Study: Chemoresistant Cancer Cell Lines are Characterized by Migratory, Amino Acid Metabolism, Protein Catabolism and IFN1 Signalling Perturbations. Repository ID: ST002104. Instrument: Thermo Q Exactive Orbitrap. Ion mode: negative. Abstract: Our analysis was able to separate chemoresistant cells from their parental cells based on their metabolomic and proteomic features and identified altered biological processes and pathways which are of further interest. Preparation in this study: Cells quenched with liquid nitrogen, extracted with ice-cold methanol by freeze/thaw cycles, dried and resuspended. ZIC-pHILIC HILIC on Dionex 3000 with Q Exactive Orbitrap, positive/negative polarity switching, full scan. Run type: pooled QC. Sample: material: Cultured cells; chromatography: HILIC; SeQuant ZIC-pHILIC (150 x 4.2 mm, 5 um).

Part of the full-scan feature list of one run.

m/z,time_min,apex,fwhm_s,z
327.1478,3.21,2.8e6,9,-
283.3149,3.21,2.2e6,24,-
283.2023,3.21,2.2e6,5,-
790.5234,3.21,1.7e6,24,-
472.0923,3.21,1.6e6,16,-
328.2324,3.21,9.6e5,8,-
623.4549,3.23,3.3e6,13,1
402.2931,3.23,3.0e6,23,-
470.0939,3.23,1.6e6,10,-
372.1962,3.23,9.8e5,13,-
221.7890,3.23,9.0e5,8,-
765.5125,3.23,8.9e5,6,-
944.6531,3.23,8.1e5,9,-
394.6952,3.23,7.3e5,18,-
509.2872,3.23,6.6e5,9,-
418.3164,3.24,2.5e6,27,-
393.2764,3.24,1.3e6,21,-
305.2481,3.24,1.1e6,11,-
95.9518,3.24,1.1e6,7,-
561.0249,3.24,1.0e6,18,-
750.5399,3.24,8.7e5,12,-
437.2302,3.24,5.8e5,8,-
228.8294,3.24,5.4e5,11,-
265.1180,3.26,2.2e6,11,-
816.5388,3.26,7.7e5,12,-
375.3110,3.27,2.9e6,22,-
318.7234,3.27,1.9e6,25,-
403.3043,3.27,1.7e6,13,-
722.5105,3.27,1.2e6,21,-
714.5061,3.27,1.2e6,10,-
171.1023,3.27,1.1e6,11,-
346.1630,3.27,7.5e5,5,-
715.6083,3.29,3.4e6,14,1
399.6652,3.29,2.5e6,30,-
442.0628,3.29,1.9e6,16,-
764.5118,3.29,1.9e6,24,-
844.5683,3.29,1.6e6,26,-
298.1557,3.29,1.5e6,12,-
344.1656,3.29,1.4e6,12,-
630.4838,3.29,1.2e6,8,-
446.0588,3.29,1.2e6,14,-
355.2846,3.29,1.2e6,16,-
267.2327,3.29,1.0e6,16,-
658.5163,3.29,8.9e5,10,-
426.9372,3.29,8.8e5,7,-
303.2326,3.29,8.1e5,9,-
847.5877,3.30,2.7e6,34,1
341.3052,3.30,1.9e6,17,-
532.9937,3.30,1.3e6,14,-
766.5287,3.30,1.1e6,17,-
255.2691,3.32,2.9e6,22,-
283.2118,3.32,1.9e6,15,-
595.4232,3.32,1.0e6,12,-
277.2168,3.32,1.0e6,11,-
390.2855,3.33,3.1e6,31,-
375.2717,3.33,1.6e6,10,-
96.9599,3.33,1.4e6,6,-
359.3064,3.33,1.4e6,25,-
642.4017,3.33,8.9e5,10,-
307.2639,3.35,9.9e5,16,-
283.2965,3.36,3.5e6,21,-
659.5464,3.36,2.8e6,15,1
269.2116,3.36,2.6e6,17,-
444.0607,3.36,2.5e6,14,-
283.2218,3.36,1.8e6,8,-
251.2014,3.36,1.7e6,14,-
742.5378,3.36,1.4e6,14,-
337.0540,3.36,7.6e5,6,-
315.2900,3.38,3.5e6,29,-
299.2585,3.38,2.7e6,16,-
295.2267,3.38,1.4e6,17,-
242.2203,3.38,1.2e6,19,-
530.9954,3.38,1.1e6,9,-
193.6482,3.39,1.4e6,15,-
761.5464,3.39,1.3e6,21,-
668.5355,3.39,7.7e5,5,-
255.2546,3.41,3.6e6,21,-
255.2759,3.41,3.4e6,17,-
255.1804,3.41,2.7e6,7,-
239.1282,3.41,2.0e6,9,-
283.2036,3.41,1.7e6,7,-
371.2782,3.41,1.6e6,18,-
192.1727,3.41,1.4e6,5,-
192.1110,3.41,1.1e6,11,-
357.2819,3.42,3.3e6,14,-
371.2982,3.42,2.5e6,8,2
192.1621,3.42,2.0e6,14,-
448.2203,3.42,1.6e6,15,-
348.2834,3.42,1.2e6,28,-
331.2756,3.42,1.2e6,15,-
536.1486,3.42,1.0e6,12,-
192.1206,3.42,1.0e6,6,-
343.1693,3.42,1.0e6,8,-
420.2965,3.42,9.3e5,15,-
449.2150,3.44,2.9e6,16,-
437.2470,3.44,2.2e6,21,-
199.1335,3.44,1.7e6,17,-
223.1700,3.44,1.7e6,11,-
241.0718,3.44,1.6e6,5,-
574.1240,3.44,1.5e6,9,-
